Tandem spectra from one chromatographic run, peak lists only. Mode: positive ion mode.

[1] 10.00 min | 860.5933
860.592	100
854.590	23
853.589	34
841.917	39
841.585	42
795.552	28
737.505	26
679.467	27
677.451	21
505.341	25
503.323	21
447.296	25
445.280	34
389.254	27
233.179	21
175.132	27
117.091	36
115.075	26

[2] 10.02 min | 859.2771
856.932	62
853.582	60
841.588	63
795.548	100
737.496	62
641.437	49
563.373	57
561.361	65
505.332	61
503.325	58
447.305	49
445.275	60
387.240	81
233.176	83
175.133	99
157.123	58
117.090	73
115.075	69

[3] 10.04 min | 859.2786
856.606	50
853.590	61
737.503	71
679.467	52
621.423	52
563.379	64
561.366	55
505.339	86
496.330	60
447.305	55
445.281	75
389.253	51
387.240	87
233.175	58
175.134	100
157.123	53
117.090	65
115.075	83

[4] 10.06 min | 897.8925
859.828	5
843.269	5
842.923	14
842.585	45
842.253	80
841.919	100
841.584	72
795.547	6
723.487	4
537.353	4
525.345	5
505.333	5
380.246	4
175.126	5
117.092	9

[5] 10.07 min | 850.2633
848.567	53
795.549	45
737.514	40
621.432	47
563.379	33
505.341	35
447.297	49
429.094	37
359.030	54
357.071	36
356.075	36
355.073	100
299.066	67
233.176	51
223.065	32
175.133	48
117.092	76
115.075	55

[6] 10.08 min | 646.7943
621.427	40
583.399	36
563.381	55
561.367	27
545.364	23
505.344	58
496.336	22
447.296	100
445.279	21
409.773	21
389.257	44
387.237	23
380.247	24
371.251	21
331.215	30
313.204	24
175.136	35
117.091	22

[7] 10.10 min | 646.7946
622.431	58
621.423	62
563.383	60
505.333	54
503.322	27
496.839	28
496.333	33
467.318	33
448.292	42
447.297	58
445.282	31
429.293	29
409.265	43
389.254	100
331.213	61
322.205	32
313.201	29
117.090	47

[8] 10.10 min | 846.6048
843.252	48
842.920	100
842.586	99
842.256	29
839.577	29
767.522	32
737.514	28
679.468	37
665.447	36
621.426	30
563.375	41
447.294	37
389.255	33
233.174	46
219.162	34
175.133	63
117.093	49
115.077	33

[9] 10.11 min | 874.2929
872.567	31
853.590	38
839.571	31
795.553	43
737.509	34
679.465	38
621.427	36
607.406	48
525.350	30
505.340	51
496.334	34
389.254	62
233.175	53
175.135	100
161.121	35
157.122	53
117.091	70
115.075	60

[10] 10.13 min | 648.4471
648.445	100
622.432	11
621.418	21
583.389	8
564.388	10
563.379	17
525.849	10
505.339	20
496.332	12
467.816	13
467.311	16
466.304	9
447.298	25
438.288	13
389.252	20
331.212	17
313.209	9
117.093	12

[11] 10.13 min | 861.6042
861.602	100
853.584	23
841.920	26
841.588	22
795.556	23
737.508	21
621.427	32
612.420	22
583.394	25
554.375	27
525.356	24
505.338	23
467.312	28
447.298	35
389.255	24
233.177	50
175.134	31
117.091	33

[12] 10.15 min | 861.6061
861.604	100
853.596	31
841.913	26
737.511	38
679.472	24
621.424	29
563.379	27
525.355	32
505.338	36
496.337	30
467.314	32
447.296	44
438.795	25
438.294	34
389.255	28
186.124	23
175.137	32
117.093	38

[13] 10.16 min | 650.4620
648.779	83
648.446	100
648.110	75
622.419	11
621.427	18
583.393	14
554.372	19
525.861	15
506.341	11
505.340	33
503.322	10
496.334	18
447.298	24
438.294	26
409.263	13
389.254	16
331.208	11
117.092	12

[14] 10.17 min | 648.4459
648.451	100
621.428	17
584.408	11
563.388	16
554.377	14
525.355	12
506.343	12
505.343	25
496.337	12
467.314	24
447.299	32
429.289	11
409.268	12
389.258	26
329.202	12
291.218	14
175.136	14
117.091	12

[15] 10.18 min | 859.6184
853.597	65
795.549	48
737.511	69
679.469	92
641.443	43
621.429	85
563.385	63
554.375	42
525.358	58
505.347	67
496.334	57
467.313	48
447.299	83
409.273	60
389.253	66
233.176	58
175.136	64
117.092	100

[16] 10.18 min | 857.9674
853.599	78
795.554	59
737.511	66
679.474	62
621.423	57
612.421	55
583.398	44
563.380	53
554.377	60
505.340	72
447.298	79
409.271	58
389.256	80
291.219	45
233.177	96
175.135	67
117.092	100
115.077	50

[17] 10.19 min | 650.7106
648.788	26
648.445	67
648.111	100
622.434	28
621.431	65
583.394	31
563.384	75
554.876	26
554.382	28
505.347	45
447.304	71
438.799	44
409.936	29
380.252	27
371.242	25
233.180	26
175.138	29
117.092	28

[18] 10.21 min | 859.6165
853.594	65
795.552	74
737.512	68
679.470	42
621.425	54
583.403	48
563.382	52
554.377	57
525.359	44
505.345	74
496.332	68
467.317	56
447.300	69
438.293	73
389.256	67
233.178	100
175.135	65
117.092	49

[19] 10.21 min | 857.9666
853.596	67
795.554	68
737.512	66
679.467	63
621.425	58
563.383	68
554.378	65
525.355	60
505.340	82
496.336	48
467.312	71
447.297	83
389.254	50
233.177	74
186.128	44
175.134	100
157.123	46
117.092	76

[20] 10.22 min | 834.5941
796.556	26
795.554	43
737.514	54
679.469	65
621.427	65
563.388	61
525.354	33
505.341	58
467.313	28
447.299	62
438.300	27
409.268	28
389.255	62
233.179	100
175.134	81
157.125	42
117.093	99
115.075	35

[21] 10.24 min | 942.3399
912.648	35
911.640	67
854.611	42
853.597	50
796.562	40
795.554	55
738.521	56
737.513	100
680.474	34
679.471	75
621.428	84
563.384	66
505.346	38
447.299	33
389.255	33
233.177	39
173.122	26
117.093	65

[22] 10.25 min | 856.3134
853.596	45
795.553	46
737.511	65
679.465	49
621.426	64
563.385	71
554.378	39
525.357	56
505.342	78
467.313	66
447.298	67
389.256	73
313.203	37
233.177	89
186.126	34
175.135	100
157.124	48
117.092	85

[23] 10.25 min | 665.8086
663.207	81
662.960	68
662.709	51
662.456	54
621.438	55
563.384	89
505.344	88
448.298	30
447.301	100
445.284	49
438.792	34
438.294	40
429.290	28
400.273	37
389.255	55
313.206	41
186.126	34
175.136	31

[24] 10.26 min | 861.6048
861.606	100
853.595	21
795.556	19
679.469	25
621.430	18
612.424	19
583.401	23
554.376	21
525.357	27
505.342	19
496.335	26
467.313	27
447.299	25
438.291	32
409.272	27
389.254	22
175.135	23
117.092	16

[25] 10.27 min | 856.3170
853.598	63
795.553	50
737.512	70
679.465	58
621.430	62
563.384	67
554.379	44
525.858	37
505.340	78
496.333	63
467.315	46
447.298	100
438.293	42
389.259	42
233.178	99
186.125	38
175.135	83
117.092	92

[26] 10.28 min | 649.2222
621.426	85
583.391	50
563.389	95
554.877	83
554.377	94
525.362	96
505.344	64
496.835	70
467.319	83
447.299	77
438.793	38
438.293	58
389.255	100
380.250	40
351.227	50
331.216	52
313.204	52
234.181	38

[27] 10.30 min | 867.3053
853.594	31
795.562	31
737.509	44
679.478	25
649.425	30
621.431	28
563.388	31
505.342	35
417.255	34
389.258	28
291.224	28
233.178	77
215.146	28
175.133	51
157.124	53
117.092	100
115.075	41
99.084	34

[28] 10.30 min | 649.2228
621.424	91
563.379	77
554.377	57
525.855	40
525.354	44
505.338	58
496.335	35
487.330	34
467.819	43
467.317	44
447.301	100
438.295	47
409.771	42
409.273	40
389.257	83
313.201	47
233.176	33
175.135	35

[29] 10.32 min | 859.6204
853.598	63
795.553	77
737.512	77
679.469	66
621.427	70
563.384	60
554.378	78
525.357	92
505.341	75
496.337	86
467.315	89
447.299	100
438.294	74
409.272	62
389.256	76
233.178	58
186.126	64
117.092	82

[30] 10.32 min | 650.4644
622.439	34
621.424	83
583.401	42
563.384	87
554.884	67
554.380	92
525.857	39
525.358	50
505.342	58
496.339	59
467.317	46
447.297	100
429.289	43
409.275	56
389.257	55
331.215	35
313.202	45
175.135	38

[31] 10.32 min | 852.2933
850.065	57
849.579	40
849.338	49
849.087	40
812.308	39
795.553	51
737.510	68
679.474	50
621.423	55
563.383	47
505.342	52
447.305	58
409.276	41
389.258	42
291.229	40
233.177	100
175.135	80
117.092	80

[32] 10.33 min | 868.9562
853.600	51
795.561	46
737.509	49
679.468	42
621.418	34
583.401	40
563.382	61
505.341	43
475.292	28
447.299	36
389.262	47
291.218	28
233.181	66
175.134	100
157.124	37
117.092	80
115.076	52
99.080	31

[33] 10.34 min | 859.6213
853.599	62
795.557	60
737.515	59
679.472	53
621.428	58
563.388	57
554.379	62
525.357	79
505.342	64
496.337	82
467.314	93
447.300	100
438.295	70
409.273	66
389.256	60
233.178	77
186.126	64
175.135	67

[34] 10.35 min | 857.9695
853.599	71
795.555	64
737.513	68
679.471	69
621.428	66
563.385	68
554.379	66
525.357	68
505.340	76
496.335	92
467.318	70
447.300	100
438.293	64
389.257	67
233.179	75
186.126	78
175.135	92
117.092	65

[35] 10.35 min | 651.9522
651.955	100
621.425	26
583.899	12
583.399	17
563.389	25
554.880	14
554.382	14
505.344	19
496.335	30
467.316	20
447.300	18
438.291	19
409.275	16
389.254	19
380.253	11
233.181	11
157.122	13
117.092	10

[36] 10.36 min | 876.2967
874.601	81
874.351	66
874.118	61
854.596	39
851.583	46
737.511	40
679.472	43
619.422	39
563.375	43
505.336	40
445.284	96
389.261	67
387.239	49
380.249	47
233.178	77
175.135	86
117.093	100
115.076	89

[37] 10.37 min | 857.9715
853.598	74
795.557	74
737.515	74
679.473	72
621.430	76
554.380	68
525.360	90
505.343	84
496.339	83
467.317	90
447.300	100
438.296	89
409.273	79
389.258	85
233.179	87
186.126	88
175.135	95
117.092	82

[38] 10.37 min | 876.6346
874.853	57
874.590	83
874.351	64
853.597	70
679.473	47
677.459	45
634.438	46
525.361	57
503.326	68
467.311	55
445.285	100
389.259	47
387.239	51
313.203	44
233.179	63
175.135	75
117.092	80
115.077	64

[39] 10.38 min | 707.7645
679.475	99
621.433	61
563.385	100
554.383	62
496.838	40
496.338	47
468.309	42
467.815	56
447.298	69
439.282	40
438.301	40
409.269	44
389.255	77
331.216	44
233.183	74
186.128	44
175.134	51
117.092	71

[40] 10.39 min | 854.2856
795.556	57
737.516	61
679.468	58
621.429	49
563.387	79
506.342	24
505.344	82
448.305	24
447.302	82
429.289	28
389.257	55
331.216	28
291.224	42
233.178	92
175.135	100
157.122	44
117.093	75
115.078	29

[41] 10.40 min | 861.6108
861.609	100
853.597	18
795.557	19
737.516	17
641.446	16
612.424	16
583.402	21
554.883	16
554.383	23
525.862	18
525.363	26
505.345	16
496.339	28
467.316	32
447.300	21
438.295	28
409.276	25
380.252	17

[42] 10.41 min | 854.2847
795.560	65
737.515	55
680.472	26
679.471	67
621.429	52
563.387	68
505.341	68
447.302	66
409.274	28
389.260	53
313.206	27
291.222	32
233.179	100
186.126	27
175.136	94
157.123	35
117.092	68
115.077	41

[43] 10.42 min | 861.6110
861.611	100
795.558	15
737.515	15
612.424	21
583.403	22
554.884	17
554.383	23
525.359	28
505.343	16
496.839	16
496.340	27
467.317	34
447.303	22
438.295	25
409.273	22
389.257	17
380.253	15
186.127	16

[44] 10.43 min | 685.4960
679.468	98
622.435	32
621.421	68
563.393	64
554.383	33
525.356	40
505.341	100
467.820	32
467.320	48
447.309	52
438.790	29
438.299	98
429.291	28
409.275	28
389.258	68
313.205	45
175.135	52
117.093	60

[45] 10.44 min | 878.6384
876.948	20
876.621	56
876.283	86
875.951	100
875.617	62
861.610	22
861.276	26
860.941	24
853.604	19
837.837	25
619.413	21
561.364	21
505.345	18
445.287	24
387.244	23
157.123	20
117.094	25
115.076	37

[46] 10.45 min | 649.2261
621.428	90
612.423	53
583.402	50
563.388	77
554.380	62
525.867	42
505.345	62
496.341	63
467.818	39
467.315	59
447.300	100
438.299	62
409.274	83
389.259	80
380.252	39
371.248	41
233.179	43
117.092	46

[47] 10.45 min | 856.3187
853.601	72
795.561	62
737.515	83
679.471	66
621.430	66
583.405	48
563.387	64
554.381	55
505.344	76
496.339	55
467.317	64
447.301	90
438.294	50
389.257	58
233.180	97
186.127	49
175.136	100
117.093	84

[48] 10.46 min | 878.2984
876.616	36
876.286	55
875.951	100
875.620	30
860.944	20
853.601	21
851.572	19
837.816	27
677.463	24
619.412	20
496.341	18
445.285	28
387.240	25
186.126	19
175.137	36
157.126	21
117.094	21
115.078	48

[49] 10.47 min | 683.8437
679.478	81
622.429	48
621.431	54
563.388	78
525.357	40
506.350	58
505.341	96
496.847	35
496.338	42
467.318	100
447.302	87
438.292	34
409.776	39
409.274	47
389.259	48
331.217	44
291.226	33
117.091	42

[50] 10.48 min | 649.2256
621.428	74
583.903	52
583.403	48
563.386	96
554.880	54
554.381	66
525.859	49
525.357	87
505.344	100
496.840	54
496.338	75
467.315	58
447.302	95
438.295	74
409.276	81
389.257	84
371.244	55
117.093	69

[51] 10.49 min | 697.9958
694.967	34
679.469	68
641.437	43
637.430	36
621.428	78
591.401	40
579.385	51
554.374	45
505.347	65
459.971	39
447.300	45
446.297	44
438.794	44
389.255	56
233.178	59
175.137	81
117.091	100
89.065	34

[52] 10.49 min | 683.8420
680.474	47
679.474	100
622.428	56
621.430	73
563.385	78
506.342	45
505.337	81
467.814	71
467.318	48
447.295	93
438.291	65
429.285	68
409.272	49
389.258	74
233.178	65
190.905	46
175.136	46
117.092	81

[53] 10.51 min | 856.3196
853.598	70
795.559	80
737.514	77
679.473	68
621.428	68
563.386	73
554.383	49
525.361	61
505.343	71
496.338	54
467.318	58
447.301	86
438.295	52
389.258	66
233.179	83
186.128	71
175.136	100
117.093	83

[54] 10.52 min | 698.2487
695.481	51
679.477	100
650.440	47
649.940	42
621.429	65
620.419	46
583.902	42
525.370	80
521.338	45
506.341	49
505.345	51
496.342	48
463.288	43
409.279	53
389.259	89
380.251	50
175.136	73
115.077	52

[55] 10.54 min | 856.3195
853.598	70
795.562	62
737.514	79
679.472	80
621.430	61
563.388	64
525.360	43
505.345	82
496.337	54
467.316	57
447.301	85
438.296	66
409.274	49
389.258	66
233.179	90
186.126	68
175.135	100
117.092	81

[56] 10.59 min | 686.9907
684.213	72
679.482	71
651.453	90
599.408	66
563.388	76
511.345	63
505.346	74
496.333	100
488.342	56
467.816	83
467.313	69
447.299	96
438.291	62
429.285	70
395.261	86
389.261	57
380.243	97
361.225	74

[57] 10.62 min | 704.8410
680.474	48
679.472	89
621.420	67
612.417	40
563.384	100
554.382	52
506.350	39
505.339	58
497.332	47
496.335	50
467.313	52
447.302	92
438.794	42
389.257	88
380.254	40
233.176	73
175.138	47
117.091	60

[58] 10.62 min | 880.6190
880.618	100
861.938	28
861.606	54
861.271	86
860.945	43
795.558	28
679.470	25
621.432	32
612.431	24
563.392	33
525.360	32
496.331	36
438.295	24
387.237	25
313.204	24
185.117	25
175.132	47
117.092	43

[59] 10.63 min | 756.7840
737.511	83
697.440	45
679.465	60
639.406	47
621.434	57
554.381	72
505.344	45
467.323	43
448.305	45
447.298	100
409.277	55
407.228	41
389.254	56
371.247	45
291.221	41
233.178	83
117.093	95
115.075	43

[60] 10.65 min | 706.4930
706.489	100
680.468	11
679.467	23
621.429	16
583.388	13
563.388	17
554.378	14
505.340	15
467.822	13
467.315	17
448.306	17
447.300	39
438.291	18
409.269	22
389.255	13
291.229	11
197.119	12
117.094	14

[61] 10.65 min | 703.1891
680.476	66
679.472	94
622.430	55
621.432	81
563.398	42
525.361	61
505.343	100
467.316	69
447.296	79
438.295	78
409.273	73
389.256	40
351.228	46
331.213	75
233.174	87
175.136	39
157.128	56
117.092	44

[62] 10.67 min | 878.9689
861.611	58
861.283	56
853.599	72
795.557	73
737.510	87
679.463	66
621.430	64
563.387	55
525.365	58
505.342	83
467.316	60
447.298	88
445.284	51
438.297	65
389.257	95
233.179	100
175.135	88
115.076	99

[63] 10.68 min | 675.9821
670.472	79
621.425	98
583.397	70
576.390	64
554.384	69
553.371	53
547.366	80
505.332	71
496.341	58
489.344	54
447.305	82
389.264	100
387.247	57
380.753	66
380.261	56
331.214	67
175.137	88
115.078	63

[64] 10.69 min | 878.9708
853.593	59
795.556	78
737.518	56
679.470	71
621.427	51
612.417	59
563.385	48
554.376	49
525.858	41
525.362	66
505.341	72
496.337	42
467.316	51
447.301	63
389.257	49
233.178	72
175.136	100
157.125	50

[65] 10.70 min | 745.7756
716.481	51
686.459	47
679.471	100
670.961	47
641.447	59
607.413	63
563.388	59
554.378	48
512.339	64
496.336	56
454.286	56
438.293	46
409.270	70
389.257	70
363.207	42
233.179	62
117.090	43
115.077	61

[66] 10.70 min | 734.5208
725.485	36
679.464	47
621.433	50
554.879	35
525.366	35
505.342	42
496.344	35
467.817	35
467.313	41
438.286	41
435.272	38
389.257	45
380.250	39
377.217	58
233.178	77
175.136	100
157.127	63
117.093	82

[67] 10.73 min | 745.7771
737.514	95
728.504	77
679.470	73
641.443	54
599.392	59
583.403	57
525.359	74
523.338	63
496.337	72
483.307	59
466.311	53
447.308	63
445.285	52
438.296	57
396.247	64
233.177	100
117.092	64
115.078	53

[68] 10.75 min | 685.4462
685.446	100
679.469	2
651.443	2
627.414	2
621.442	2
609.406	2
598.403	2
563.389	2
554.880	2
554.375	2
535.355	2
482.331	2
467.319	2
447.299	4
424.272	2
409.267	2
351.235	2
117.095	2

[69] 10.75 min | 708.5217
706.820	7
706.491	13
706.158	15
665.472	7
664.462	32
663.461	54
621.431	6
608.406	33
607.401	74
553.345	10
552.340	32
551.335	100
497.277	7
496.333	5
496.279	26
495.273	79
440.216	6
439.209	21

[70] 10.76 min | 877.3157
853.601	66
795.555	90
737.511	68
679.469	66
621.426	77
583.397	61
563.385	55
525.360	73
505.340	72
496.336	59
467.313	79
447.299	100
389.255	76
291.220	71
233.177	89
186.125	72
175.135	78
117.092	92

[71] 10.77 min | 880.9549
880.953	100
853.602	21
795.560	15
621.431	15
583.397	24
563.385	19
554.378	16
525.357	25
505.337	21
496.334	17
467.318	15
447.299	19
438.291	18
409.271	15
233.177	29
186.125	19
175.135	19
117.090	20

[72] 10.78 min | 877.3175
854.608	52
853.596	59
795.558	89
737.512	62
679.473	65
621.423	75
563.385	65
525.361	49
505.344	72
496.337	77
447.302	94
438.297	73
389.257	85
233.178	73
186.126	60
175.135	100
117.092	64
115.078	47

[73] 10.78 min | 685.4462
685.446	100
680.481	10
679.476	9
666.213	9
651.438	9
607.418	8
599.412	8
573.341	8
540.387	8
477.308	9
447.298	9
424.274	7
395.261	9
389.258	15
371.244	9
197.119	9
175.132	15
117.092	12

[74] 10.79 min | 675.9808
673.232	33
665.447	50
663.467	33
634.437	32
621.429	56
612.422	65
607.400	33
605.919	45
583.399	34
563.380	53
505.345	44
491.327	36
466.303	35
447.303	100
445.284	46
389.257	58
375.245	40
371.244	32

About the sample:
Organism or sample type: Mus musculus
Instrument: impact
Sample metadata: material: caecum tissue; health: healthy; method: C18 RP-UHPLC, Bruker Maxis Impact, positive ESI; extract: methanol-water (1:1)
Study: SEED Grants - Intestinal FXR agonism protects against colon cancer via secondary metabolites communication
